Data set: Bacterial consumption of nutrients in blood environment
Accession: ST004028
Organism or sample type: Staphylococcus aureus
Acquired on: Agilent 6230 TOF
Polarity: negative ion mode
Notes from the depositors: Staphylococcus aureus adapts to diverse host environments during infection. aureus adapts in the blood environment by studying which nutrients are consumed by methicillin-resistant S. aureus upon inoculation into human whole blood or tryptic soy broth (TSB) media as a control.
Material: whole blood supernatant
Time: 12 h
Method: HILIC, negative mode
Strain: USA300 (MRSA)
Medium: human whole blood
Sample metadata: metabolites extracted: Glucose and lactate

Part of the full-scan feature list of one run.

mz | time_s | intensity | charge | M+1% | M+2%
251.028 | 286 | 6.5e4 | - | - | -
330.114 | 286 | 6.0e4 | - | - | -
292.139 | 286 | 5.5e4 | - | - | -
132.867 | 287 | 1.1e5 | - | - | -
146.045 | 287 | 9.4e4 | - | - | -
270.954 | 287 | 4.8e4 | - | - | -
275.086 | 287 | 3.7e4 | - | - | -
197.962 | 288 | 1.6e5 | - | - | -
134.864 | 288 | 1.0e5 | - | - | -
573.318 | 289 | 1.7e5 | 1 | 38 | 11
286.026 | 289 | 9.7e4 | - | - | -
813.469 | 289 | 6.4e4 | 1 | 56 | 20
159.075 | 289 | 5.8e4 | - | - | -
148.043 | 289 | 4.1e4 | - | - | -
226.044 | 290 | 1.7e5 | - | - | -
649.512 | 290 | 6.2e4 | 1 | 44 | 11
300.050 | 290 | 5.7e4 | - | - | -
284.018 | 290 | 5.4e4 | - | - | -
204.966 | 290 | 3.8e4 | - | - | -
216.027 | 290 | 3.5e4 | - | - | -
505.331 | 291 | 1.4e5 | 1 | 34 | 9
459.325 | 291 | 1.3e5 | 1 | 33 | 10
237.086 | 291 | 8.0e4 | 1 | 13 | -
129.975 | 291 | 7.4e4 | - | - | -
112.040 | 291 | 6.4e4 | - | - | -
223.043 | 291 | 6.4e4 | - | - | -
248.039 | 292 | 2.9e5 | - | - | -
134.046 | 292 | 8.6e4 | - | - | -
180.052 | 292 | 5.6e4 | - | - | -
745.482 | 292 | 3.6e4 | 1 | 57 | 23
119.035 | 293 | 1.9e5 | 1 | 8 | -
132.922 | 295 | 3.5e4 | 1 | 16 | -
690.878 | 314 | 3.4e4 | - | - | -
656.883 | 321 | 1.4e5 | - | - | -
316.946 | 321 | 1.2e5 | - | - | -
1132.795 | 321 | 3.7e4 | 1 | 23 | 9
860.845 | 322 | 6.7e4 | - | - | -
996.820 | 322 | 4.5e4 | - | - | -
928.833 | 324 | 5.6e4 | - | - | -
1064.808 | 324 | 4.1e4 | - | - | -
540.329 | 348 | 4.5e4 | 1 | 31 | 6
608.316 | 348 | 3.5e4 | 1 | 28 | 9
724.871 | 369 | 1.2e5 | 1 | 15 | -
588.896 | 370 | 1.5e5 | - | - | -
723.501 | 372 | 1.1e5 | 1 | 45 | 11
792.858 | 374 | 9.2e4 | - | - | -
791.488 | 374 | 6.1e4 | 1 | 45 | 15
384.934 | 377 | 1.7e5 | - | - | -
520.908 | 380 | 1.6e5 | - | - | -
452.921 | 381 | 1.2e5 | - | - | -
700.480 | 392 | 3.5e4 | - | - | -
808.832 | 417 | 3.5e4 | - | - | -
672.857 | 419 | 4.9e4 | 1 | 18 | -
740.845 | 419 | 4.3e4 | - | - | -
218.933 | 426 | 3.5e4 | - | - | -
216.933 | 427 | 4.4e4 | - | - | -
301.000 | 427 | 3.9e4 | - | - | -
604.870 | 441 | 5.4e4 | - | - | -
468.895 | 443 | 4.9e4 | - | - | -
756.819 | 445 | 3.4e4 | - | - | -
536.882 | 446 | 5.0e4 | - | - | -
400.907 | 449 | 5.3e4 | 1 | 11 | -
620.844 | 452 | 4.0e4 | - | - | -
688.831 | 452 | 3.6e4 | - | - | -
723.501 | 459 | 3.7e4 | 1 | 45 | 13
416.882 | 479 | 3.8e4 | - | - | -
348.894 | 484 | 3.7e4 | - | - | -
636.818 | 489 | 3.4e4 | 1 | 20 | -
484.869 | 508 | 4.2e4 | - | - | -
949.669 | 511 | 6.5e4 | 1 | 58 | 21
1017.659 | 512 | 3.6e4 | 1 | 61 | -
552.856 | 527 | 3.9e4 | - | - | -
332.920 | 534 | 5.5e4 | - | - | -
604.870 | 551 | 3.3e4 | - | - | -
321.081 | 572 | 3.6e4 | 1 | 19 | -
347.096 | 575 | 3.9e5 | 1 | 17 | 2
279.108 | 575 | 1.5e5 | - | - | -
239.015 | 575 | 5.0e4 | 1 | 9 | 12
337.075 | 575 | 4.1e4 | 1 | 16 | -
233.098 | 577 | 6.9e4 | - | - | -
128.958 | 605 | 1.8e5 | - | - | -
196.946 | 607 | 1.3e5 | - | - | -
459.325 | 612 | 1.5e5 | 1 | 34 | -
280.907 | 612 | 3.6e4 | - | - | -
745.482 | 613 | 3.5e4 | - | - | -
573.318 | 614 | 8.2e4 | - | - | -
699.476 | 614 | 6.3e4 | - | - | -
574.322 | 620 | 3.4e4 | - | - | -
144.976 | 622 | 2.3e5 | - | - | -
262.089 | 622 | 4.1e4 | 1 | 15 | -
98.971 | 623 | 6.9e4 | - | - | -
330.077 | 627 | 7.1e4 | - | - | -
100.967 | 627 | 4.8e4 | - | - | -
218.935 | 630 | 4.4e4 | - | - | -
378.102 | 632 | 3.8e4 | - | - | -
216.933 | 634 | 5.8e4 | 1 | 11 | -
264.933 | 651 | 1.3e5 | - | - | -
347.096 | 662 | 2.7e5 | 1 | 17 | 3
337.076 | 662 | 3.4e4 | 1 | 16 | -
279.108 | 663 | 7.7e4 | 1 | 19 | -
342.163 | 670 | 3.1e5 | 1 | 16 | -
274.176 | 670 | 6.8e4 | 1 | 18 | -
364.087 | 674 | 3.4e4 | - | - | -
218.938 | 678 | 4.2e4 | - | - | -
718.303 | 682 | 9.0e4 | 1 | 38 | 43
154.061 | 686 | 1.3e5 | - | - | -
330.077 | 686 | 9.7e4 | 1 | 14 | -
222.048 | 686 | 8.7e4 | - | - | -
290.036 | 686 | 7.2e4 | - | - | -
126.986 | 692 | 7.1e4 | - | - | -
180.972 | 693 | 6.4e5 | - | - | -
136.986 | 693 | 3.4e4 | - | - | -
267.056 | 695 | 3.3e4 | - | - | -
129.975 | 696 | 1.7e5 | - | - | -
316.946 | 696 | 4.8e4 | 1 | 10 | -
102.956 | 697 | 7.7e4 | - | - | -
218.945 | 697 | 3.4e4 | - | - | -
216.933 | 698 | 4.5e4 | 1 | 10 | -
204.966 | 702 | 7.2e4 | - | - | -
119.035 | 703 | 4.6e5 | 1 | 8 | -
281.072 | 703 | 4.0e5 | 1 | 11 | 3
212.964 | 703 | 1.4e5 | - | - | -
213.084 | 703 | 1.0e5 | 1 | 8 | -
230.074 | 703 | 9.5e4 | 1 | 12 | -
307.150 | 703 | 7.6e4 | 1 | 16 | -
313.183 | 703 | 6.7e4 | - | - | -
186.972 | 703 | 4.8e4 | - | - | -
248.960 | 704 | 1.0e6 | 1 | 5 | 1
233.028 | 705 | 6.5e5 | 1 | 11 | -
270.955 | 705 | 8.4e4 | 1 | 16 | 88
202.968 | 705 | 4.9e4 | - | - | -
215.020 | 705 | 3.9e4 | 1 | 19 | 27
254.960 | 706 | 1.1e5 | - | - | -
140.985 | 707 | 1.5e5 | - | - | -
342.163 | 707 | 7.7e4 | 1 | 20 | -
311.167 | 707 | 3.6e4 | 1 | 23 | -
210.968 | 708 | 4.8e5 | 1 | 8 | -
142.981 | 708 | 3.8e5 | - | - | -
208.972 | 708 | 7.9e4 | 1 | 8 | -
182.030 | 708 | 3.4e4 | - | - | -
134.866 | 709 | 5.7e4 | - | - | -
132.867 | 709 | 5.5e4 | - | - | -
61.989 | 710 | 5.4e5 | - | - | -
197.962 | 710 | 3.7e5 | 1 | 3 | 2
146.967 | 710 | 1.1e5 | - | - | -
159.976 | 710 | 4.5e4 | - | - | -
132.952 | 710 | 4.4e4 | - | - | -
158.979 | 711 | 1.5e5 | - | - | -
982.989 | 711 | 1.3e5 | 1 | 23 | 6
170.942 | 711 | 7.5e4 | - | - | -
170.867 | 712 | 8.0e4 | 1 | 9 | 62
162.838 | 712 | 7.0e4 | - | - | -
160.841 | 713 | 8.4e4 | - | - | -
119.946 | 713 | 3.6e4 | - | - | -
228.981 | 718 | 3.8e4 | - | - | -
372.900 | 722 | 4.0e4 | - | - | -
168.835 | 730 | 3.1e5 | - | - | -
180.861 | 730 | 2.2e5 | 1 | 11 | 73
178.863 | 730 | 1.9e5 | - | - | -
136.870 | 730 | 8.7e4 | 1 | 8 | 62
134.873 | 730 | 7.9e4 | - | - | -
184.856 | 730 | 5.8e4 | - | - | -
170.832 | 731 | 4.6e5 | 1 | 6 | 82
174.827 | 731 | 1.7e5 | 1 | 6 | 25
288.935 | 733 | 6.9e4 | 1 | 23 | -
232.950 | 739 | 5.7e4 | 1 | 10 | -
304.913 | 743 | 1.1e5 | 1 | 9 | -
434.870 | 743 | 4.3e4 | - | - | -
174.955 | 754 | 3.8e5 | - | - | -
206.967 | 754 | 5.8e4 | 1 | 7 | -
178.973 | 754 | 4.4e4 | - | - | -
152.977 | 759 | 6.6e4 | - | - | -
154.973 | 763 | 3.1e5 | 1 | 3 | -
128.972 | 763 | 4.5e4 | - | - | -
240.955 | 763 | 4.3e4 | - | - | -
230.955 | 764 | 2.4e5 | 1 | 10 | -
214.960 | 764 | 2.1e5 | 1 | 8 | 12
266.939 | 764 | 6.5e4 | - | - | -
188.960 | 765 | 9.0e4 | - | - | -
264.942 | 767 | 1.7e5 | 1 | 13 | -
256.947 | 767 | 6.0e4 | 1 | 9 | -
290.941 | 767 | 5.0e4 | - | - | -
280.937 | 769 | 8.7e4 | 1 | 15 | 75
162.838 | 776 | 3.9e4 | - | - | -
238.943 | 777 | 5.4e4 | - | - | -
160.841 | 777 | 4.1e4 | - | - | -
222.951 | 780 | 5.6e4 | - | - | -
274.947 | 781 | 4.2e4 | - | - | -
155.008 | 783 | 5.9e4 | - | - | -
298.935 | 783 | 4.9e4 | - | - | -
155.007 | 807 | 6.2e4 | - | - | -
182.030 | 908 | 3.8e4 | - | - | -
192.938 | 925 | 3.6e4 | - | - | -
164.932 | 942 | 3.6e4 | - | - | -
96.961 | 952 | 1.4e5 | - | - | -
